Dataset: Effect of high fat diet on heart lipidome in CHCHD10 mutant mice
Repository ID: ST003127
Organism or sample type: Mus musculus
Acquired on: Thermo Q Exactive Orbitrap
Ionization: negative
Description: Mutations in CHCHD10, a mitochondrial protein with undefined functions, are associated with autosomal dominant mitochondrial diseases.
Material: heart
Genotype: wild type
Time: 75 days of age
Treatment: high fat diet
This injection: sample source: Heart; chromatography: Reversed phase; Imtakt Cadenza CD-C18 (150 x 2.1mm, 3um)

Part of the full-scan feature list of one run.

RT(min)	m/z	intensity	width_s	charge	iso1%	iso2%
18.08	819.5373	1.8e5	9	-	-	-
18.08	743.5346	1.3e5	5	-	-	-
18.08	219.0141	1.3e5	10	-	-	-
18.08	1065.5275	1.1e5	6	-	-	-
18.10	777.5387	4.4e5	9	-	-	-
18.10	1221.7834	1.5e5	6	-	-	-
18.10	235.9257	9.6e4	9	-	-	-
18.10	936.5517	9.6e4	5	-	-	-
18.12	790.5993	1.5e5	8	-	-	-
18.12	1010.5571	1.0e5	18	-	-	-
18.14	1489.0458	1.4e5	5	1	75	-
18.14	904.5682	1.3e5	7	-	-	-
18.14	231.9311	1.2e5	14	-	-	-
18.14	379.2682	4.5e4	9	-	-	-
18.16	1514.0560	4.6e5	9	1	89	59
18.16	1433.0711	2.7e5	8	1	101	-
18.16	861.5500	2.1e5	14	-	-	-
18.16	909.5988	2.1e5	8	1	61	-
18.16	852.4706	1.8e5	6	-	-	-
18.16	650.9481	8.8e4	9	-	-	-
18.18	785.5092	4.2e5	7	-	-	-
18.18	691.0016	3.3e5	34	-	-	-
18.18	807.4911	2.3e5	7	-	-	-
18.18	806.4773	1.7e5	10	-	-	-
18.18	858.4887	1.7e5	7	-	-	-
18.18	1541.0732	1.6e5	3	-	-	-
18.18	909.4473	1.5e5	6	-	-	-
18.18	860.5391	1.5e5	16	-	-	-
18.18	722.0034	1.4e5	7	-	-	-
18.18	728.5247	1.1e5	7	-	-	-
18.18	1586.1255	1.0e5	8	-	-	-
18.18	634.8821	4.8e4	7	-	-	-
18.19	1524.0923	4.2e5	8	1	86	-
18.19	1496.0460	3.8e5	7	1	89	-
18.19	325.1841	3.6e5	16	1	16	-
18.19	1470.0312	2.7e5	6	1	69	-
18.19	833.5701	2.7e5	21	-	-	-
18.19	850.5967	2.1e5	10	1	72	-
18.19	1480.0712	1.8e5	6	1	82	-
18.19	672.4982	1.7e5	8	-	-	-
18.19	473.2822	1.3e5	6	-	-	-
18.21	866.5923	5.4e5	8	1	54	19
18.21	906.6220	2.9e5	10	1	67	-
18.21	1551.1026	2.3e5	7	-	-	-
18.21	863.5297	6.9e4	5	-	-	-
18.21	303.2325	5.7e4	5	-	-	-
18.23	1506.0911	3.3e5	10	1	105	-
18.23	749.6020	3.0e5	6	-	-	-
18.23	1572.1252	2.9e5	6	-	-	-
18.23	1279.8247	2.8e5	8	1	66	-
18.23	1466.9707	1.6e5	11	-	-	-
18.25	699.4973	5.0e5	18	-	-	-
18.25	862.5592	4.7e5	9	-	-	-
18.25	842.5925	4.3e5	10	-	-	-
18.25	1237.7777	3.4e5	8	1	52	-
18.25	311.1688	3.2e5	17	-	-	-
18.25	1453.1104	1.7e5	5	-	-	-
18.27	803.9634	2.3e5	10	-	-	-
18.27	1526.1086	2.1e5	8	-	-	-
18.27	591.5225	1.5e5	7	-	-	-
18.29	1480.1321	5.1e5	5	-	-	-
18.29	1479.1255	3.5e5	7	-	-	-
18.29	888.5353	2.5e5	6	-	-	-
18.29	1598.1366	2.1e5	7	-	-	-
18.29	765.5667	2.0e5	14	-	-	-
18.29	201.2721	9.5e4	6	-	-	-
18.31	1221.7837	4.8e5	7	1	78	-
18.31	1335.1147	3.6e5	6	1	101	-
18.31	824.5813	3.3e5	6	-	-	-
18.31	201.3974	3.2e5	8	-	-	-
18.33	777.5538	5.0e5	7	-	-	-
18.33	1305.0832	3.7e5	6	1	98	-
18.33	865.6147	2.7e5	7	-	-	-
18.35	215.0095	2.6e5	5	-	-	-
18.35	249.9779	2.4e5	7	-	-	-
18.37	1253.8108	2.8e5	9	-	-	-
18.37	207.2572	2.2e5	8	-	-	-
18.39	938.5534	3.5e5	7	-	-	-
18.39	701.5121	2.9e5	7	-	-	-
18.39	1386.1352	2.6e5	7	-	-	-
18.39	573.5258	1.8e5	9	-	-	-
18.41	913.5842	4.6e5	8	1	83	-
18.41	984.5506	4.1e5	7	-	-	-
18.41	897.5982	3.6e5	9	-	-	-
18.41	906.5601	2.9e5	8	-	-	-
18.41	213.7760	2.2e5	7	-	-	-
18.41	214.1523	9.4e4	11	-	-	-
18.42	850.5615	4.0e5	17	-	-	-
18.42	854.9356	3.8e5	5	-	-	-
18.42	834.6044	3.4e5	6	-	-	-
18.42	892.6041	3.0e5	5	-	-	-
18.42	220.1547	6.8e4	5	-	-	-
18.44	948.5944	3.8e5	11	1	64	-
18.46	728.5244	5.4e5	9	-	-	-
18.46	205.4102	1.9e5	5	-	-	-
18.48	1521.1357	4.1e5	9	1	96	-
18.48	977.6264	3.7e5	3	-	-	-
18.50	827.6294	3.8e5	16	-	-	-
18.52	874.5024	3.8e5	11	-	-	-
18.52	1540.0733	3.5e5	8	-	-	-
18.52	888.5136	2.6e5	10	-	-	-
18.52	741.5909	1.3e5	9	-	-	-
18.54	791.1030	3.9e5	6	-	-	-
18.54	1524.0991	2.5e5	9	-	-	-
18.54	327.2329	2.5e5	8	-	-	-
18.56	1542.0864	4.8e5	11	1	81	-
18.58	937.6007	2.2e5	7	-	-	-
18.58	760.4957	1.4e5	9	-	-	-
18.60	1568.1022	2.8e5	7	-	-	-
18.62	861.5368	2.4e5	6	-	-	-
18.62	875.5106	2.3e5	9	-	-	-
18.62	862.5545	1.2e5	11	-	-	-
18.63	826.5642	3.9e5	6	-	-	-
18.63	850.5953	3.5e5	7	-	-	-
18.63	1510.1208	2.7e5	7	-	-	-
18.63	865.5782	2.3e5	15	-	-	-
18.63	812.5459	2.0e5	13	-	-	-
18.63	202.5512	2.0e5	6	-	-	-
18.65	1590.1677	5.5e5	10	1	79	39
18.65	849.5882	3.7e5	15	-	-	-
18.65	831.2292	3.3e5	10	1	46	-
18.65	1574.1345	3.2e5	9	1	80	-
18.65	859.6180	2.1e5	13	-	-	-
18.67	831.6615	5.3e5	7	-	-	-
18.67	829.9783	2.4e5	10	-	-	-
18.67	1562.1420	2.4e5	11	-	-	-
18.67	208.1520	5.2e4	7	-	-	-
18.69	960.5532	3.5e5	11	1	51	-
18.69	831.4897	3.0e5	10	-	-	-
18.69	207.9012	2.6e5	11	-	-	-
18.69	207.9057	4.8e4	7	-	-	-
18.71	1454.8733	4.9e5	11	-	-	-
18.71	914.5558	2.8e5	13	1	84	-
18.71	737.5351	2.4e5	8	-	-	-
18.71	882.5638	2.3e5	13	-	-	-
18.71	1035.5739	2.3e5	9	-	-	-
18.71	207.7760	8.8e4	8	-	-	-
18.73	815.5667	3.6e5	15	-	-	-
18.73	906.5866	2.1e5	10	-	-	-
18.73	1564.1505	1.5e5	9	-	-	-
18.73	219.0142	1.3e5	15	-	-	-
18.73	837.5835	1.1e5	10	-	-	-
18.73	944.5745	1.1e5	8	-	-	-
18.75	1540.0721	3.2e5	9	1	112	-
18.75	1456.8811	1.4e5	8	-	-	-
18.75	695.9957	1.1e5	7	-	-	-
18.77	800.5593	3.0e5	11	-	-	-
18.77	763.5485	2.5e5	11	-	-	-
18.77	1277.8126	1.9e5	10	1	74	-
18.77	786.5457	1.9e5	7	-	-	-
18.77	701.5322	1.7e5	7	-	-	-
18.77	1499.0654	1.3e5	5	-	-	-
18.77	946.5777	1.3e5	6	-	-	-
18.77	411.3844	9.1e4	5	-	-	-
18.77	340.2031	4.5e4	8	-	-	-
18.79	868.6061	3.9e5	13	1	59	-
18.79	1502.1174	2.9e5	7	1	68	38
18.79	1560.1396	2.7e5	6	1	116	-
18.79	966.5674	2.2e5	11	-	-	-
18.79	833.5077	9.4e4	6	-	-	-
18.79	690.0071	7.8e4	8	-	-	-
18.79	812.5806	7.7e4	6	-	-	-
18.79	236.1052	6.7e4	17	-	-	-
18.81	592.5283	4.8e5	8	1	36	-
18.81	784.5131	2.6e5	6	1	67	-
18.81	853.6473	2.5e5	11	-	-	-
18.81	872.5640	2.1e5	5	-	-	-
18.81	727.5492	2.1e5	7	-	-	-
18.81	842.5294	1.7e5	5	-	-	-
18.81	643.5263	1.4e5	7	-	-	-
18.81	1466.9737	1.3e5	13	-	-	-
18.81	1466.0580	1.1e5	5	-	-	-
18.81	754.5419	1.1e5	7	-	-	-
18.81	221.1544	8.8e4	7	-	-	-
18.81	235.9257	7.7e4	7	-	-	-
18.83	1261.8155	5.4e5	8	1	77	32
18.83	810.5295	4.3e5	7	1	64	-
18.83	780.5553	3.8e5	11	1	35	-
18.83	765.5295	3.7e5	11	-	-	-
18.83	789.6094	1.9e5	7	-	-	-
18.83	233.1544	8.2e4	11	-	-	-
18.84	1492.0720	1.9e5	10	1	111	-
18.84	852.5173	1.8e5	18	-	-	-
18.84	231.9312	1.8e5	8	-	-	-
18.84	297.1528	1.1e5	15	-	-	-
18.86	1542.0890	4.2e5	8	1	105	75
18.86	1526.1148	4.2e5	11	-	-	-
18.86	953.4745	1.8e5	16	-	-	-
18.90	896.4980	5.4e5	17	1	61	-
18.90	851.5090	3.5e5	15	-	-	-
18.90	303.2328	2.8e5	6	-	-	-
18.90	1587.1495	2.1e5	13	-	-	-
18.92	1527.1196	5.2e5	10	1	68	-
18.92	1511.0864	5.0e5	8	-	-	-
18.92	864.5162	3.7e5	15	1	36	-
18.92	216.2167	2.4e5	10	-	-	-
18.92	216.2112	1.7e5	13	-	-	-
18.92	1505.0762	1.1e5	9	-	-	-
18.94	953.6223	4.2e5	10	-	-	-
18.94	1265.9825	4.0e5	438	-	-	-
